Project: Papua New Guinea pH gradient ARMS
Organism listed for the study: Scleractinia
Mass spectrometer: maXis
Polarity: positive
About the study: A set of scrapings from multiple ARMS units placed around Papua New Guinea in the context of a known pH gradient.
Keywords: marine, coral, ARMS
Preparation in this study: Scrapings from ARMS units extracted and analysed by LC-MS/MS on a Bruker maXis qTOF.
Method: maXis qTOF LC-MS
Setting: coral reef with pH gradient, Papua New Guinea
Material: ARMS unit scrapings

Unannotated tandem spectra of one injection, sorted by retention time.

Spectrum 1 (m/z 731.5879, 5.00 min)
642.5103=0.24
641.5146=0.46
624.5107=0.62
623.5004=0.69
606.4947=0.33
605.4947=1.00
587.4796=0.73
283.2352=0.25
243.2113=0.20
135.1156=0.30

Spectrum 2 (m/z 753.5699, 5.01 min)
635.1028=0.77
628.3699=0.70
507.2742=0.70
498.0602=0.74
385.7666=0.70
385.2589=1.00
367.2318=0.91
213.1270=0.83
196.1538=0.89
143.0794=0.70

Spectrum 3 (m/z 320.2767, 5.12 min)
279.2478=0.18
278.2467=1.00
196.1680=0.10
149.1296=0.12
149.1052=0.07
135.1172=0.09
121.0993=0.18
119.0838=0.09
109.1033=0.10
105.0721=0.08

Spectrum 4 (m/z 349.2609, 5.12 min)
283.1719=0.21
263.0498=0.26
262.0759=0.24
257.0005=0.21
159.1157=0.30
147.1167=0.19
146.1162=1.00
109.1007=0.19
100.1109=0.39
95.0493=0.24

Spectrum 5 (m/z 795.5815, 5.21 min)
681.0559=0.77
656.8434=0.50
602.7502=0.48
519.7402=0.51
481.7888=0.55
407.7708=0.51
406.7608=1.00
382.8371=0.49
303.8965=0.51
239.1974=0.49

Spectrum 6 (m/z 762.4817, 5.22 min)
762.4797=0.22
746.4395=0.35
745.4442=0.41
610.1852=0.18
504.2717=0.19
450.9298=0.17
445.2928=0.21
360.8681=0.19
197.9785=0.18
196.1319=1.00

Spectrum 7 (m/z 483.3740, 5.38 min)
452.3382=0.40
451.3356=0.87
367.2772=0.25
307.0375=0.12
282.2604=0.40
281.2567=1.00
197.1978=0.20
153.0728=0.15
131.0710=0.12
113.0410=0.13

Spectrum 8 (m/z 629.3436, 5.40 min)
581.3191=0.89
580.7770=0.85
572.8044=1.00
543.2125=0.98
541.8913=0.94
524.2607=0.98
313.1569=0.89
309.2563=0.92
271.1945=0.89
211.1709=0.89

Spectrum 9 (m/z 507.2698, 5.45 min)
505.1976=0.78
487.2959=0.81
485.0754=0.81
417.2214=0.74
319.1781=1.00
305.3278=0.75
165.0459=0.75
155.0268=0.90
151.1412=0.94
131.0802=0.74

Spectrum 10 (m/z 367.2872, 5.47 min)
283.2131=0.20
282.2542=0.17
281.2571=0.68
252.1703=0.10
225.0479=0.10
218.8895=0.09
198.2008=0.15
197.1998=1.00
191.0535=0.09
95.0866=0.12

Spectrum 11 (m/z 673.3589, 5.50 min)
558.7811=0.34
512.8116=0.42
483.1432=0.33
445.4896=1.00
402.9818=0.37
389.2180=0.35
369.2024=0.37
359.8928=0.33
345.2225=0.39
177.1620=0.34

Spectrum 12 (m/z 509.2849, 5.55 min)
467.7864=0.68
467.1023=0.74
441.1490=0.67
376.2188=1.00
345.0677=0.79
262.0047=0.78
220.9335=0.92
205.0924=0.78
173.0984=0.90
149.0224=0.78

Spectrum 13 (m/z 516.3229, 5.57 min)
499.2939=0.10
456.2061=0.09
455.2238=0.17
450.8065=0.10
313.1384=0.09
185.0709=0.10
184.0721=1.00
166.0571=0.09
124.9978=0.22
104.1065=0.29

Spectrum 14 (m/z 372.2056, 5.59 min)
354.1794=0.46
336.1713=0.28
324.1569=0.28
269.2563=0.30
268.2625=1.00
243.1098=0.23
241.1009=0.24
207.1351=0.22
183.9881=0.22
173.9932=0.22

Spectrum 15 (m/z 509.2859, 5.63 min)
347.2211=1.00
335.1141=0.69
263.1172=0.79
259.0781=0.77
250.9360=0.66
199.9716=0.63
185.0349=0.92
151.1460=0.74
115.0886=0.81
98.0591=0.65

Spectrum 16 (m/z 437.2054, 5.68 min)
353.2045=0.49
303.1617=0.51
303.1152=1.00
300.1096=0.39
296.1029=0.41
294.1848=0.42
289.1206=0.56
279.1872=0.44
250.1551=0.41
188.1406=0.40

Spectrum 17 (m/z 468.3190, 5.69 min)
466.2815=0.13
286.2487=0.12
285.2924=0.13
258.1087=0.16
223.9894=0.13
186.0173=0.12
185.1281=0.12
184.0706=1.00
107.9680=0.12
104.1072=0.26

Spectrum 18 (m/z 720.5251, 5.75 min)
563.3550=0.23
452.2738=0.26
451.2798=0.61
450.2733=0.92
432.3225=0.26
404.2705=0.19
323.2353=0.22
290.1864=0.25
289.1895=1.00
114.1265=0.63

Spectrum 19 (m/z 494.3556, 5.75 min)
393.1828=0.14
363.3907=0.14
357.1916=0.15
330.0984=0.16
311.2508=0.19
269.0160=0.14
237.1673=0.14
236.1427=0.18
185.0748=0.20
184.0718=1.00

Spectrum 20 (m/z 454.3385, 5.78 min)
377.2737=0.15
340.0584=0.19
315.1640=0.16
238.1338=0.18
185.1064=0.14
185.0685=0.12
184.0728=0.29
174.8916=0.16
124.9975=0.12
104.1065=1.00

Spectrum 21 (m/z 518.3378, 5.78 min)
479.2230=0.19
417.2581=0.17
322.2771=0.15
259.1087=0.16
184.0717=1.00
150.9700=0.15
147.0322=0.16
124.9981=0.15
109.1021=0.18
105.1087=0.16

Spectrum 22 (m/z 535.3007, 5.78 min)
479.2197=0.97
461.2199=1.00
382.2147=0.82
381.2231=0.94
355.8727=0.81
262.9271=1.00
178.1678=0.96
135.0032=1.00
131.0643=0.84
109.1042=0.96

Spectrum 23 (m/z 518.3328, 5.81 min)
458.2372=0.14
429.2548=0.12
386.3455=0.12
309.1751=0.13
302.0809=0.15
258.1101=0.22
184.0704=1.00
124.9957=0.32
110.1082=0.12
104.1053=0.35

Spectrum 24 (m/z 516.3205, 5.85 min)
495.1241=0.16
458.2287=0.24
457.2296=1.00
430.2795=0.21
429.2560=0.28
249.1639=0.17
242.9331=0.17
161.0951=0.17
134.0933=0.20
130.0838=0.16

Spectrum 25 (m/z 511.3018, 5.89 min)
496.2858=0.75
481.2734=0.66
398.7983=0.66
336.2008=0.76
318.8808=0.66
288.9274=1.00
288.1059=0.82
241.1992=0.74
194.0941=0.78
104.1071=0.78

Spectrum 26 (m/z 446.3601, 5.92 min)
428.3306=0.39
342.8674=0.58
328.8731=0.41
285.2397=0.44
236.1469=1.00
228.9637=0.46
221.0558=0.55
193.1194=0.43
144.1049=0.42
131.0868=0.39

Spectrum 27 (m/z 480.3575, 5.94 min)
480.3527=0.21
343.1258=0.12
309.1159=0.12
259.1103=0.13
229.2140=0.13
184.0713=1.00
135.1164=0.12
124.9952=0.22
105.1115=0.13
104.1076=0.72

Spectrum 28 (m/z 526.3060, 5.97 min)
485.1450=0.19
386.2833=0.44
385.2733=1.00
355.2829=0.18
332.2022=0.18
311.1183=0.18
187.1480=0.30
185.1251=0.19
133.0991=0.26
117.0709=0.20

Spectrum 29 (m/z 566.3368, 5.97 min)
508.2457=0.07
507.2485=0.32
383.2485=0.08
361.2690=0.06
226.9485=0.06
185.0771=0.06
184.0724=1.00
158.9590=0.04
146.9795=0.24
125.0024=0.12

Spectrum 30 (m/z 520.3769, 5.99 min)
395.4789=0.31
386.4674=0.37
346.2038=0.33
289.1645=0.32
236.1473=1.00
200.1238=0.33
184.0674=0.40
158.1472=0.32
144.0992=0.53
104.1031=0.71
